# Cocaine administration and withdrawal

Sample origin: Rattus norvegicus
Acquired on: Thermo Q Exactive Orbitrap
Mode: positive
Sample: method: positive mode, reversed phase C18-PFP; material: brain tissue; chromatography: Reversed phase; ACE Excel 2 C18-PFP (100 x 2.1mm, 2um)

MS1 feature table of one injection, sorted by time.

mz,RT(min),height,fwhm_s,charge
307.9,6.29,2.5e4,6,-
386.2,6.29,2.5e4,9,-
229.1,6.29,2.3e4,16,-
323.8,6.29,2.2e4,8,-
295.9,6.30,6.6e4,5,-
281.1,6.30,3.6e4,14,-
246.1,6.30,2.9e4,11,-
316.0,6.30,2.4e4,5,-
404.9,6.30,2.2e4,3,-
407.0,6.30,2.2e4,8,-
295.0,6.30,9.0e4,5,-
223.9,6.30,5.6e4,11,-
297.8,6.30,4.3e4,6,-
222.1,6.30,3.8e4,6,-
239.1,6.30,2.8e4,25,-
281.8,6.30,2.6e4,8,-
235.0,6.30,2.3e4,17,-
518.4,6.30,2.2e4,4,-
216.2,6.31,3.5e4,14,-
255.0,6.31,2.7e4,6,-
361.9,6.31,2.6e4,3,-
296.7,6.31,2.6e4,3,-
504.8,6.31,2.1e4,3,-
299.9,6.32,3.9e4,9,-
280.0,6.32,3.3e4,17,-
293.9,6.32,3.2e4,10,-
128.2,6.32,2.9e4,20,-
278.0,6.32,2.8e4,15,-
236.0,6.32,2.3e4,10,-
225.0,6.33,2.8e4,24,-
193.3,6.33,5.5e4,9,-
308.8,6.33,3.3e4,10,-
340.1,6.33,2.4e4,4,-
300.9,6.33,2.3e4,6,-
219.0,6.36,2.1e4,22,-
309.8,6.38,2.4e4,13,-
210.9,6.41,5.9e4,29,-
95.5,6.42,7.4e4,8,-
95.7,6.58,5.0e4,10,-
96.2,6.66,8.2e4,7,-
